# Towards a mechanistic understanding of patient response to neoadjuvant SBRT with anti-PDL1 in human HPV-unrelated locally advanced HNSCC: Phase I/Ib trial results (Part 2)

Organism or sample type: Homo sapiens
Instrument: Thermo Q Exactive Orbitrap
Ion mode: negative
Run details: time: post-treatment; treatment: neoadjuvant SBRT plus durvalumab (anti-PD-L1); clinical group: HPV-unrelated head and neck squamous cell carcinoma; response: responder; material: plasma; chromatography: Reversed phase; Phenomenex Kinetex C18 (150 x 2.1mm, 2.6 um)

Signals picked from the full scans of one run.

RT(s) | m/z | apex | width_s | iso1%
35 | 290.674 | 1.3e5 | 3 | -
35 | 202.003 | 1.2e5 | 3 | -
35 | 335.073 | 1.2e5 | 3 | -
35 | 955.151 | 8.1e4 | 2 | -
35 | 159.992 | 7.9e4 | 3 | -
35 | 72.896 | 6.5e4 | 2 | -
35 | 240.990 | 5.7e4 | 4 | -
35 | 141.981 | 5.2e4 | 2 | -
35 | 127.014 | 4.5e4 | 3 | -
36 | 321.042 | 1.7e5 | 2 | -
36 | 269.009 | 1.7e5 | 2 | -
36 | 130.050 | 1.6e5 | 2 | -
36 | 202.095 | 1.5e5 | 2 | -
36 | 77.296 | 1.4e5 | 2 | -
36 | 663.061 | 1.3e5 | 3 | -
36 | 957.148 | 1.2e5 | 1 | -
36 | 160.024 | 1.2e5 | 2 | -
36 | 214.003 | 1.1e5 | 2 | -
36 | 172.024 | 1.0e5 | 2 | -
36 | 140.001 | 1.0e5 | 2 | -
36 | 173.092 | 9.5e4 | 2 | -
36 | 171.000 | 8.6e4 | 2 | -
36 | 130.031 | 8.6e4 | 1 | -
36 | 125.985 | 8.5e4 | 3 | -
36 | 305.062 | 6.7e4 | 4 | -
36 | 334.090 | 6.1e4 | 3 | -
36 | 217.082 | 1.8e5 | 2 | -
36 | 581.158 | 1.8e5 | 2 | -
36 | 361.020 | 1.7e5 | 3 | -
36 | 345.025 | 1.6e5 | 2 | -
36 | 256.014 | 1.6e5 | 2 | -
36 | 496.045 | 1.6e5 | 2 | -
36 | 212.958 | 1.6e5 | 2 | -
36 | 254.981 | 1.5e5 | 3 | -
36 | 301.035 | 1.5e5 | 2 | -
36 | 271.025 | 1.5e5 | 2 | -
36 | 272.033 | 1.5e5 | 2 | -
36 | 176.001 | 1.4e5 | 3 | -
36 | 659.569 | 1.4e5 | 2 | -
36 | 184.985 | 1.3e5 | 3 | -
36 | 172.993 | 1.3e5 | 3 | -
36 | 129.066 | 1.2e5 | 2 | -
36 | 283.043 | 1.2e5 | 2 | -
36 | 183.991 | 1.2e5 | 3 | -
36 | 627.112 | 1.2e5 | 3 | -
36 | 202.987 | 1.2e5 | 3 | -
36 | 563.115 | 1.2e5 | 3 | -
36 | 302.005 | 1.2e5 | 3 | -
36 | 189.087 | 1.2e5 | 4 | -
36 | 619.105 | 1.1e5 | 3 | -
36 | 703.111 | 1.1e5 | 2 | -
36 | 175.994 | 1.0e5 | 3 | -
36 | 919.201 | 1.0e5 | 1 | -
36 | 675.038 | 8.8e4 | 5 | -
36 | 160.975 | 8.8e4 | 3 | -
36 | 255.047 | 8.2e4 | 2 | -
36 | 226.975 | 7.3e4 | 3 | -
36 | 290.100 | 7.0e4 | 4 | -
36 | 260.011 | 6.6e4 | 5 | -
36 | 185.971 | 5.8e4 | 3 | -
36 | 246.086 | 4.5e4 | 3 | -
36 | 194.927 | 1.8e5 | 2 | -
36 | 651.078 | 1.6e5 | 2 | 76
36 | 240.042 | 1.4e5 | 3 | -
36 | 741.061 | 1.2e5 | 2 | -
36 | 231.062 | 1.0e5 | 3 | -
36 | 158.892 | 7.3e4 | 2 | -
36 | 124.014 | 6.9e4 | 2 | -
37 | 337.020 | 1.1e5 | 4 | -
37 | 462.068 | 7.8e4 | 3 | -
37 | 545.104 | 6.0e4 | 1 | -
37 | 757.040 | 1.8e5 | 2 | -
37 | 164.926 | 1.3e5 | 1 | -
38 | 425.081 | 1.8e5 | 1 | -
38 | 88.987 | 1.6e5 | 1 | -
38 | 122.035 | 1.6e5 | 6 | -
38 | 381.968 | 1.4e5 | 1 | -
38 | 180.859 | 1.3e5 | 1 | -
38 | 156.894 | 1.3e5 | 1 | -
38 | 229.082 | 1.2e5 | 1 | -
38 | 185.056 | 1.1e5 | 1 | -
38 | 200.836 | 9.8e4 | 2 | -
38 | 171.040 | 9.4e4 | 1 | -
38 | 115.002 | 8.5e4 | 3 | -
38 | 160.841 | 1.7e5 | 1 | -
38 | 84.008 | 1.5e5 | 3 | -
38 | 98.972 | 1.3e5 | 1 | -
38 | 108.019 | 1.1e5 | 4 | -
38 | 308.099 | 1.1e5 | 3 | -
38 | 152.045 | 8.5e4 | 4 | -
38 | 102.018 | 7.3e4 | 7 | -
38 | 140.045 | 7.1e4 | 4 | -
38 | 138.920 | 1.8e5 | 2 | -
39 | 345.999 | 1.7e5 | 3 | -
39 | 236.865 | 1.6e5 | 1 | -
39 | 401.953 | 1.5e5 | 1 | -
39 | 292.827 | 1.4e5 | 1 | -
39 | 187.876 | 1.8e5 | 2 | -
39 | 96.008 | 1.1e5 | 4 | -
39 | 124.990 | 1.0e5 | 2 | -
39 | 302.835 | 1.9e5 | 1 | -
39 | 161.993 | 1.8e5 | 1 | -
39 | 125.034 | 1.5e5 | 4 | -
39 | 103.951 | 1.3e5 | 2 | -
39 | 116.034 | 1.2e5 | 1 | -
39 | 110.023 | 8.3e4 | 2 | -
39 | 123.019 | 6.0e4 | 4 | -
39 | 280.978 | 1.8e5 | 1 | -
39 | 107.024 | 1.5e5 | 5 | -
39 | 312.864 | 1.5e5 | 1 | -
39 | 134.035 | 1.2e5 | 3 | -
39 | 366.874 | 1.1e5 | 1 | -
39 | 338.995 | 1.1e5 | 1 | -
39 | 271.008 | 9.6e4 | 1 | -
39 | 172.022 | 9.2e4 | 2 | -
39 | 148.050 | 8.7e4 | 1 | -
39 | 394.867 | 8.2e4 | 1 | -
39 | 137.034 | 6.5e4 | 6 | -
40 | 325.125 | 1.8e5 | 2 | -
40 | 281.036 | 1.8e5 | 2 | -
40 | 322.932 | 1.7e5 | 2 | -
40 | 322.893 | 1.5e5 | 7 | -
40 | 136.050 | 1.5e5 | 6 | -
40 | 470.925 | 1.4e5 | 2 | -
40 | 249.024 | 1.4e5 | 1 | -
40 | 73.028 | 1.4e5 | 2 | -
40 | 186.956 | 1.4e5 | 1 | -
40 | 350.924 | 1.4e5 | 2 | -
40 | 374.989 | 1.4e5 | 2 | -
40 | 360.974 | 1.3e5 | 2 | -
40 | 83.012 | 1.1e5 | 1 | -
40 | 191.994 | 9.9e4 | 1 | -
40 | 72.008 | 5.9e4 | 3 | -
40 | 336.909 | 1.6e5 | 3 | -
40 | 254.906 | 1.4e5 | 5 | -
40 | 102.055 | 1.4e5 | 1 | -
40 | 254.926 | 1.4e5 | 2 | -
40 | 306.981 | 1.4e5 | 4 | -
40 | 210.962 | 1.3e5 | 4 | -
40 | 349.024 | 1.2e5 | 1 | -
40 | 91.029 | 1.2e5 | 7 | -
40 | 484.941 | 1.1e5 | 1 | -
40 | 292.003 | 1.1e5 | 2 | -
40 | 388.985 | 1.1e5 | 3 | -
40 | 139.000 | 1.1e5 | 1 | -
40 | 224.015 | 1.0e5 | 1 | -
40 | 486.899 | 1.0e5 | 3 | -
40 | 418.912 | 9.8e4 | 1 | -
40 | 387.026 | 9.8e4 | 2 | -
40 | 151.060 | 9.6e4 | 1 | -
40 | 523.001 | 9.4e4 | 3 | -
40 | 253.809 | 9.2e4 | 2 | -
40 | 404.896 | 9.1e4 | 5 | -
40 | 256.990 | 8.7e4 | 1 | -
40 | 376.903 | 8.2e4 | 7 | -
40 | 390.919 | 8.2e4 | 2 | -
40 | 455.014 | 7.8e4 | 3 | -
40 | 165.040 | 6.4e4 | 2 | -
40 | 309.023 | 6.2e4 | 2 | -
40 | 538.912 | 5.8e4 | 5 | -
40 | 256.903 | 5.1e4 | 6 | -
40 | 470.987 | 4.4e4 | 3 | -
40 | 318.018 | 1.8e5 | 1 | -
40 | 172.014 | 1.8e5 | 1 | -
40 | 222.049 | 1.5e5 | 2 | -
40 | 69.008 | 1.5e5 | 5 | -
40 | 508.985 | 1.4e5 | 4 | -
40 | 168.077 | 1.1e5 | 3 | -
40 | 524.959 | 9.1e4 | 4 | -
40 | 576.973 | 8.5e4 | 4 | -
40 | 142.050 | 6.5e4 | 1 | -
40 | 538.975 | 4.5e4 | 3 | -
41 | 163.060 | 1.8e5 | 1 | -
41 | 250.031 | 1.6e5 | 1 | -
41 | 260.023 | 1.1e5 | 1 | -
41 | 100.039 | 4.2e4 | 2 | -
41 | 197.067 | 1.5e5 | 1 | -
41 | 402.037 | 1.5e5 | 1 | -
41 | 369.155 | 1.5e5 | 1 | -
41 | 128.070 | 1.5e5 | 1 | -
41 | 388.021 | 1.4e5 | 1 | -
41 | 280.078 | 1.0e5 | 1 | -
41 | 187.097 | 6.6e4 | 2 | -
41 | 204.066 | 6.1e4 | 1 | -
41 | 418.011 | 5.4e4 | 1 | -
41 | 151.039 | 4.9e4 | 2 | -
41 | 153.018 | 1.7e5 | 2 | -
41 | 145.037 | 5.7e4 | 4 | -
41 | 606.963 | 3.6e4 | 2 | -
42 | 442.956 | 1.6e5 | 4 | -
42 | 230.996 | 1.5e5 | 2 | -
42 | 562.957 | 1.3e5 | 4 | -
42 | 578.931 | 1.2e5 | 4 | -
42 | 630.945 | 1.1e5 | 4 | -
42 | 456.972 | 1.0e5 | 4 | -
42 | 592.947 | 8.3e4 | 4 | -
42 | 714.905 | 4.8e4 | 3 | -
42 | 458.930 | 3.8e4 | 3 | -
42 | 658.976 | 3.4e4 | 4 | -
42 | 474.880 | 3.4e4 | 4 | -
42 | 548.941 | 1.9e5 | 5 | -
42 | 564.915 | 1.8e5 | 4 | -
42 | 145.097 | 1.6e5 | 8 | -
42 | 510.943 | 1.5e5 | 4 | -
42 | 632.903 | 1.3e5 | 4 | -
42 | 616.929 | 1.2e5 | 4 | -
42 | 498.886 | 1.1e5 | 4 | -
42 | 472.883 | 8.4e4 | 6 | -
42 | 524.897 | 8.3e4 | 5 | -
42 | 271.070 | 8.3e4 | 4 | -
42 | 430.899 | 8.3e4 | 6 | -
42 | 646.918 | 8.3e4 | 4 | -
42 | 512.902 | 7.6e4 | 5 | -
42 | 444.914 | 7.0e4 | 5 | -
42 | 608.859 | 6.9e4 | 6 | -
42 | 376.927 | 5.8e4 | 4 | -
42 | 684.916 | 5.2e4 | 5 | -
42 | 648.877 | 5.1e4 | 4 | -
42 | 526.917 | 4.8e4 | 4 | -
42 | 594.905 | 4.8e4 | 4 | -
42 | 698.933 | 3.7e4 | 3 | -
42 | 624.832 | 3.7e4 | 4 | -
42 | 782.893 | 3.5e4 | 2 | -
42 | 690.861 | 3.4e4 | 3 | -
42 | 730.880 | 3.3e4 | 2 | -
42 | 728.921 | 3.2e4 | 2 | -
42 | 488.857 | 2.7e4 | 3 | -
43 | 580.889 | 6.2e4 | 4 | -
43 | 594.843 | 6.1e4 | 5 | -
43 | 660.934 | 5.1e4 | 4 | -
43 | 172.997 | 5.0e4 | 2 | -
43 | 784.852 | 3.1e4 | 4 | -
43 | 712.947 | 2.7e4 | 3 | -
43 | 646.858 | 2.6e4 | 3 | -
43 | 213.085 | 7.6e4 | 8 | -
43 | 362.911 | 6.3e4 | 5 | -
43 | 660.873 | 3.0e4 | 4 | -
43 | 744.833 | 2.8e4 | 4 | -
43 | 618.887 | 1.8e5 | 5 | -
43 | 588.898 | 1.6e5 | 5 | -
43 | 602.913 | 1.6e5 | 4 | -
43 | 390.880 | 1.2e5 | 5 | -
43 | 458.868 | 1.2e5 | 6 | -
43 | 566.874 | 9.9e4 | 4 | -
43 | 510.881 | 8.7e4 | 6 | -
43 | 700.890 | 7.7e4 | 4 | -
43 | 540.871 | 7.2e4 | 6 | -
43 | 670.901 | 7.1e4 | 4 | -
43 | 676.846 | 5.2e4 | 4 | -
43 | 592.884 | 5.1e4 | 6 | -
43 | 662.830 | 4.4e4 | 4 | -
43 | 768.878 | 4.2e4 | 3 | -
43 | 822.850 | 4.0e4 | 3 | -
43 | 610.817 | 3.9e4 | 4 | -
43 | 542.868 | 3.8e4 | 3 | -
43 | 738.890 | 3.1e4 | 4 | -
43 | 752.903 | 3.0e4 | 2 | -
43 | 812.822 | 2.8e4 | 2 | -
43 | 415.929 | 2.8e4 | 4 | -
43 | 610.856 | 2.3e4 | 3 | -
43 | 357.029 | 2.0e4 | 5 | -
43 | 728.859 | 1.9e4 | 3 | -
43 | 820.889 | 1.5e4 | 1 | -
44 | 686.875 | 1.0e5 | 4 | -
44 | 702.849 | 6.8e4 | 4 | -
44 | 740.848 | 6.7e4 | 3 | -
44 | 754.862 | 6.1e4 | 4 | -
44 | 756.820 | 3.9e4 | 4 | -
44 | 824.807 | 2.7e4 | 2 | -
44 | 589.901 | 1.8e4 | 2 | -
45 | 604.872 | 1.9e5 | 4 | 12
45 | 484.870 | 1.5e5 | 5 | -
45 | 442.894 | 1.3e5 | 7 | -
45 | 348.896 | 1.2e5 | 5 | -
45 | 552.858 | 1.2e5 | 5 | -
45 | 416.883 | 1.1e5 | 5 | -
45 | 620.846 | 1.0e5 | 4 | -
45 | 672.860 | 8.6e4 | 4 | -
45 | 526.855 | 8.4e4 | 5 | -
45 | 634.862 | 7.9e4 | 5 | -
45 | 688.833 | 6.5e4 | 4 | -
45 | 199.069 | 6.1e4 | 8 | -
45 | 280.908 | 5.6e4 | 5 | -
45 | 656.886 | 5.3e4 | 4 | -
45 | 578.869 | 5.3e4 | 5 | -
45 | 474.842 | 4.7e4 | 4 | -
45 | 392.878 | 4.4e4 | 6 | -
45 | 460.865 | 4.3e4 | 6 | -
45 | 770.836 | 4.3e4 | 4 | -
45 | 444.891 | 4.2e4 | 5 | -
45 | 542.830 | 4.1e4 | 4 | -
45 | 636.820 | 3.5e4 | 2 | -
45 | 528.852 | 3.5e4 | 4 | -
45 | 678.804 | 3.3e4 | 4 | -
45 | 730.819 | 3.3e4 | 4 | -
45 | 704.808 | 3.2e4 | 3 | -
45 | 406.854 | 3.1e4 | 4 | -
45 | 512.878 | 3.1e4 | 4 | -
45 | 650.836 | 3.1e4 | 4 | -
45 | 718.823 | 3.0e4 | 3 | -
45 | 692.820 | 2.9e4 | 4 | -
45 | 596.840 | 2.8e4 | 3 | -
45 | 226.966 | 2.7e4 | 3 | -
45 | 500.845 | 2.7e4 | 3 | -
45 | 338.867 | 2.5e4 | 5 | -
45 | 334.050 | 2.2e4 | 4 | -
45 | 619.890 | 2.0e4 | 3 | -
45 | 552.899 | 2.0e4 | 4 | -
45 | 808.833 | 2.0e4 | 2 | -
45 | 554.857 | 2.0e4 | 2 | -
45 | 580.865 | 1.9e4 | 2 | -
45 | 350.894 | 1.7e4 | 3 | -
45 | 112.950 | 1.6e4 | 3 | -
45 | 612.813 | 1.6e4 | 2 | -
45 | 186.917 | 1.5e4 | 4 | -
45 | 366.875 | 1.4e4 | 3 | -
45 | 568.832 | 2.6e4 | 4 | -
46 | 642.849 | 4.5e4 | 3 | -
46 | 710.837 | 3.4e4 | 3 | -
46 | 726.809 | 3.1e4 | 2 | -
46 | 626.875 | 2.8e4 | 3 | -
46 | 632.820 | 2.5e4 | 2 | -
46 | 794.797 | 2.3e4 | 2 | -
46 | 508.889 | 2.2e4 | 2 | -
46 | 694.863 | 2.1e4 | 2 | -
46 | 338.888 | 2.0e4 | 5 | -
46 | 640.890 | 1.5e4 | 2 | -
46 | 616.845 | 1.5e4 | 2 | -
46 | 424.928 | 7.3e4 | 3 | -
46 | 574.861 | 7.1e4 | 3 | -
46 | 440.902 | 6.8e4 | 3 | -
46 | 490.900 | 6.0e4 | 3 | -
46 | 558.887 | 5.2e4 | 3 | -
46 | 113.023 | 4.5e4 | 6 | -
46 | 386.930 | 3.8e4 | 3 | -
46 | 658.822 | 3.4e4 | 2 | -
46 | 438.944 | 3.3e4 | 3 | -
46 | 564.832 | 3.2e4 | 3 | -
46 | 548.858 | 2.6e4 | 2 | -
46 | 492.915 | 2.4e4 | 2 | -
46 | 588.876 | 2.0e4 | 3 | -
46 | 778.823 | 1.9e4 | 2 | -
46 | 572.903 | 1.9e4 | 2 | -
46 | 304.927 | 1.5e5 | 4 | -
46 | 372.914 | 1.2e5 | 3 | -
46 | 422.912 | 9.7e4 | 3 | -
46 | 302.969 | 8.6e4 | 4 | -
46 | 506.873 | 8.0e4 | 3 | -
46 | 370.956 | 5.4e4 | 3 | -
46 | 346.912 | 4.9e4 | 3 | -
46 | 388.888 | 4.8e4 | 3 | -
46 | 320.901 | 4.2e4 | 3 | -
46 | 522.847 | 4.2e4 | 3 | -
46 | 318.943 | 3.8e4 | 4 | -
46 | 454.860 | 3.6e4 | 3 | -
46 | 590.835 | 3.5e4 | 3 | -
46 | 456.876 | 3.3e4 | 3 | -
46 | 280.921 | 3.1e4 | 4 | -
46 | 414.899 | 3.0e4 | 3 | -
46 | 496.845 | 2.7e4 | 3 | -
46 | 430.873 | 2.7e4 | 3 | -
46 | 504.915 | 2.6e4 | 3 | -
46 | 454.916 | 2.6e4 | 2 | -
46 | 480.870 | 2.4e4 | 2 | -
46 | 452.902 | 1.9e4 | 3 | -
46 | 614.855 | 1.8e4 | 2 | -
46 | 252.913 | 1.7e4 | 2 | -
46 | 390.901 | 1.7e4 | 4 | -
46 | 189.016 | 1.7e4 | 4 | -
46 | 411.982 | 1.7e4 | 13 | -
46 | 580.806 | 1.6e4 | 2 | -
46 | 129.975 | 1.4e4 | 3 | -
46 | 360.928 | 1.4e4 | 2 | -
46 | 406.875 | 1.3e4 | 3 | -
46 | 158.014 | 1.1e4 | 2 | -
46 | 186.929 | 9.0e3 | 10 | -
47 | 354.925 | 1.5e5 | 3 | -
47 | 278.924 | 1.0e5 | 3 | -
47 | 370.899 | 9.7e4 | 3 | -
47 | 236.939 | 9.5e4 | 4 | -
47 | 438.886 | 7.7e4 | 3 | -
47 | 234.981 | 6.5e4 | 4 | -
47 | 210.936 | 5.7e4 | 4 | -
47 | 344.896 | 5.3e4 | 3 | -
47 | 294.898 | 3.8e4 | 3 | -
47 | 368.940 | 3.6e4 | 4 | -
47 | 412.883 | 3.2e4 | 3 | -
47 | 362.886 | 3.1e4 | 3 | -
47 | 386.873 | 3.0e4 | 3 | -
47 | 478.879 | 3.0e4 | 2 | -
47 | 270.900 | 2.9e4 | 6 | -
47 | 428.857 | 2.7e4 | 3 | -
47 | 462.905 | 2.6e4 | 3 | -
47 | 436.928 | 2.4e4 | 3 | -
47 | 546.867 | 2.4e4 | 2 | -
47 | 226.910 | 2.2e4 | 2 | -
47 | 212.933 | 1.9e4 | 2 | -
47 | 268.895 | 1.7e4 | 2 | -
47 | 348.908 | 1.5e4 | 2 | -
47 | 120.926 | 1.4e4 | 4 | -
